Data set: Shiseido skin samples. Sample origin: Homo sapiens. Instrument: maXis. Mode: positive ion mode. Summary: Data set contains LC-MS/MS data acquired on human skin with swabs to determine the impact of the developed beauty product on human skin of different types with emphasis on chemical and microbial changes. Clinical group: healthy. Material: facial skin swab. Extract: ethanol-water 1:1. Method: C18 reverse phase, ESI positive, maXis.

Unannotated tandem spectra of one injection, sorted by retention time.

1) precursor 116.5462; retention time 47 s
• (96.0338 45)
• (105.0377 100)
• (106.0342 12)
• (114.0443 87)
• (115.0096 3)

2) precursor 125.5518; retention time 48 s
• (96.0322 46)
• (97.0170 17)
• (99.0060 18)
• (102.9684 19)
• (105.0368 100)
• (105.1104 23)
• (106.9775 18)
• (114.0433 86)
• (115.0068 37)
• (116.9972 20)
• (117.0409 27)

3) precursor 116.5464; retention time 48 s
• (98.9789 3)
• (105.0387 62)
• (105.1260 7)
• (114.0441 100)
• (115.0056 9)

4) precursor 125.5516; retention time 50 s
• (97.0038 30)
• (105.0402 100)
• (106.9945 5)
• (114.0459 56)
• (115.0043 27)
• (117.0392 24)

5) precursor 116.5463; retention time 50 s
• (96.0342 23)
• (105.0383 54)
• (114.0446 100)
• (114.8751 4)
• (115.0063 13)

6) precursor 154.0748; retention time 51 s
• (87.0272 1)
• (96.0332 3)
• (105.0389 11)
• (112.9901 1)
• (114.0440 10)
• (115.0062 2)
• (116.0472 1)
• (125.0545 4)
• (133.0165 5)
• (134.0587 7)
• (151.0274 3)
• (154.0749 100)

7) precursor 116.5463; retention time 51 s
• (96.0322 36)
• (97.0013 17)
• (99.0918 12)
• (105.0393 46)
• (114.0443 100)

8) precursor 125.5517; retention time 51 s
• (84.9598 15)
• (89.9628 34)
• (92.9261 4)
• (96.0354 31)
• (97.0743 27)
• (105.0416 68)
• (114.0439 100)

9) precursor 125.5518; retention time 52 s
• (96.0310 26)
• (99.0092 5)
• (102.9593 18)
• (105.0388 78)
• (113.0385 22)
• (114.0430 100)
• (115.0054 35)
• (117.0402 11)
• (117.0524 17)
• (120.9818 14)
• (123.0461 13)

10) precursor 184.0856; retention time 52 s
• (89.9413 4)
• (98.9768 2)
• (104.0313 3)
• (116.9293 4)
• (117.0373 34)
• (125.0379 6)
• (126.0427 84)
• (133.9781 8)
• (135.0513 15)
• (142.9825 7)
• (149.9916 6)
• (154.0750 26)
• (160.9707 2)
• (162.0049 5)
• (166.0171 3)
• (184.0868 100)

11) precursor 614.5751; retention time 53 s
• (125.0508 11)
• (151.0267 10)
• (154.0759 100)
• (189.0427 9)
• (249.9277 9)
• (307.1477 14)
• (322.0277 11)
• (324.9632 9)
• (362.1289 8)
• (406.9550 8)
• (408.4362 12)
• (420.9034 8)
• (547.5295 31)
• (548.0297 12)
• (552.9702 8)
• (556.5298 10)
• (556.7228 8)
• (577.5787 11)

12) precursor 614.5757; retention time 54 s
• (133.0134 13)
• (134.0634 15)
• (154.0745 57)
• (156.0743 16)
• (173.0479 23)
• (173.8953 13)
• (209.0673 26)
• (305.3486 13)
• (307.1591 18)
• (321.1180 13)
• (361.0397 18)
• (384.0315 14)
• (403.9750 14)
• (404.9922 13)
• (547.5347 100)
• (548.0324 26)
• (549.0303 15)
• (556.5378 13)

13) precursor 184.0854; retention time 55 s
• (89.0612 3)
• (105.0382 3)
• (109.0322 3)
• (117.0395 40)
• (126.0443 69)
• (135.0474 29)
• (144.0274 8)
• (145.0130 5)
• (153.0364 2)
• (154.0723 7)
• (155.0620 4)
• (161.0615 3)
• (162.0054 3)
• (163.0249 2)
• (166.9850 3)
• (173.9664 3)
• (181.0330 2)
• (184.0856 100)

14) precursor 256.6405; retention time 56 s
• (105.0412 27)
• (133.0859 21)
• (138.0624 28)
• (141.0670 29)
• (147.0684 39)
• (153.0887 26)
• (174.9890 23)
• (188.1298 25)
• (190.0920 43)
• (191.0563 45)
• (193.1202 28)
• (206.1301 23)
• (207.0612 35)
• (210.0750 22)
• (236.9450 31)
• (239.1512 100)
• (240.1522 29)
• (255.0533 31)

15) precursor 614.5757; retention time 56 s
• (112.9981 7)
• (154.0751 100)
• (227.9263 9)
• (302.9148 8)
• (307.1405 9)
• (307.1945 7)
• (308.1450 11)
• (332.8717 8)
• (380.0478 6)
• (392.0914 7)
• (429.8931 8)
• (442.8470 9)
• (478.2166 7)
• (490.0326 8)
• (547.5239 46)
• (548.0256 15)
• (556.5223 14)
• (565.9609 10)

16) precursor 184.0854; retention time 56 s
• (98.1124 3)
• (104.0310 3)
• (117.0399 16)
• (125.0522 3)
• (126.0438 100)
• (135.0500 37)
• (142.9907 3)
• (143.0363 4)
• (144.0224 4)
• (145.0247 4)
• (154.0778 4)
• (156.0729 3)
• (157.0592 3)
• (160.9734 3)
• (165.1283 3)
• (166.9639 3)
• (172.9792 3)
• (184.0855 100)

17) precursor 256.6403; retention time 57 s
• (89.0567 15)
• (154.0585 15)
• (157.0750 16)
• (167.0855 13)
• (174.0510 15)
• (177.1093 13)
• (188.1299 75)
• (190.0942 18)
• (191.0665 27)
• (206.1403 14)
• (209.0717 94)
• (217.0093 14)
• (223.0547 13)
• (224.1477 17)
• (235.9465 15)
• (236.9366 16)
• (239.1493 100)
• (255.0483 17)

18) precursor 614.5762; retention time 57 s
• (134.0576 9)
• (154.0742 100)
• (169.0347 9)
• (173.0473 9)
• (189.0382 9)
• (253.9853 10)
• (307.1404 24)
• (319.9253 10)
• (330.9622 11)
• (332.1078 12)
• (364.9269 9)
• (379.8695 10)
• (390.9851 11)
• (462.0803 10)
• (547.5251 92)
• (548.0211 20)
• (548.0516 13)
• (556.5308 31)

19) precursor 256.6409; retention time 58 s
• (139.0697 45)
• (147.0650 31)
• (149.0145 44)
• (154.0589 71)
• (158.1217 40)
• (188.1207 33)
• (190.0959 55)
• (191.0670 57)
• (209.0693 100)
• (210.9898 42)
• (215.0555 25)
• (217.0091 26)
• (236.9467 62)
• (237.0641 24)
• (237.9453 22)
• (239.1477 86)
• (254.9699 44)
• (255.0508 22)

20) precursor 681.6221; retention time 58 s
• (133.0177 5)
• (154.0748 100)
• (173.0497 7)
• (191.0605 14)
• (193.0514 3)
• (209.0717 4)
• (221.1260 4)
• (307.1441 32)
• (309.1416 5)
• (547.5303 85)
• (547.6517 7)
• (548.0320 31)
• (556.5348 27)
• (568.0499 4)
• (614.5720 9)
• (615.0773 7)
• (615.5760 4)
• (677.9846 4)

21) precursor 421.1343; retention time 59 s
• (157.0821 44)
• (173.0516 12)
• (189.0221 10)
• (193.0569 14)
• (209.0752 12)
• (211.0647 18)
• (217.1092 11)
• (241.0360 100)
• (242.0407 10)
• (259.0457 44)
• (287.0421 91)
• (288.0541 14)
• (289.0978 11)
• (290.0971 9)
• (305.0529 64)
• (306.0539 20)
• (375.1190 10)
• (421.1349 17)

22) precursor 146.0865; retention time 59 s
• (96.0327 86)
• (100.1228 95)
• (108.9868 71)
• (111.0395 60)
• (115.0070 71)
• (117.0645 86)
• (125.0513 100)
• (134.9737 72)
• (135.0535 91)
• (137.0505 62)
• (138.0472 87)

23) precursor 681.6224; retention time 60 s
• (96.0320 2)
• (154.0756 100)
• (155.0780 4)
• (171.0297 3)
• (173.0473 3)
• (191.0560 4)
• (307.1419 17)
• (308.1485 4)
• (502.9622 3)
• (547.5327 62)
• (547.6761 2)
• (548.0255 23)
• (548.5255 4)
• (556.5316 18)
• (557.0399 4)
• (614.5827 11)
• (615.0894 5)
• (677.9727 3)

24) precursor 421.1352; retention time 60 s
• (157.0819 39)
• (158.0876 11)
• (193.0529 24)
• (209.0705 22)
• (211.0635 12)
• (229.0811 8)
• (240.9181 13)
• (241.0346 100)
• (242.0398 16)
• (257.0316 7)
• (259.0458 55)
• (269.1211 9)
• (287.0425 95)
• (289.0826 8)
• (300.0741 7)
• (305.0522 25)
• (329.0832 8)
• (377.1248 7)

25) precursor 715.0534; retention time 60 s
• (370.9713 10)
• (374.8221 14)
• (388.9789 9)
• (392.8365 30)
• (393.8318 12)
• (410.8456 8)
• (428.8527 24)
• (430.8481 13)
• (446.8658 22)
• (447.8627 13)
• (464.8780 24)
• (465.8764 13)
• (466.9566 24)
• (482.8910 13)
• (484.9591 11)
• (580.9576 100)
• (581.9616 16)
• (582.9581 17)

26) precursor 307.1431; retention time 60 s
• (154.0774 65)
• (155.0741 12)
• (163.1464 18)
• (166.0880 20)
• (173.0618 15)
• (176.0844 11)
• (181.0767 13)
• (209.0735 24)
• (247.0853 15)
• (251.1105 13)
• (252.9533 11)
• (287.1588 12)
• (289.1112 13)
• (299.0312 20)
• (305.0174 17)
• (305.0787 13)
• (305.1551 82)
• (307.1440 100)

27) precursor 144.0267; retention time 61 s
• (84.9598 100)
• (88.9485 17)
• (98.9978 23)
• (99.0282 15)
• (102.9735 14)
• (106.9611 23)
• (114.0476 28)
• (115.0113 18)
• (117.0643 21)
• (124.9764 18)
• (128.0111 30)
• (133.9642 31)
• (134.0292 24)
• (135.0215 32)
• (139.0092 9)
• (139.1544 5)
• (144.0260 69)

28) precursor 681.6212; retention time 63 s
• (154.0744 100)
• (175.0879 4)
• (191.0608 8)
• (209.0666 10)
• (307.1427 18)
• (308.1391 4)
• (429.4109 4)
• (486.5419 4)
• (492.9100 4)
• (511.9084 4)
• (547.5316 42)
• (547.6749 4)
• (548.0325 10)
• (548.5312 4)
• (556.5350 7)
• (575.0037 4)
• (615.0807 5)
• (677.9811 4)

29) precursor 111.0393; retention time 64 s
• (91.0292 63)
• (92.9838 48)
• (97.0276 100)
• (99.0146 60)

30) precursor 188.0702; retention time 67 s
• (84.9573 26)
• (98.0703 21)
• (130.9647 28)
• (134.9388 12)
• (142.1598 21)
• (144.8871 6)
• (146.0578 100)
• (146.9983 20)
• (147.0648 21)
• (152.9488 85)
• (162.0062 29)
• (170.9552 8)
• (170.9744 25)
• (188.0667 52)
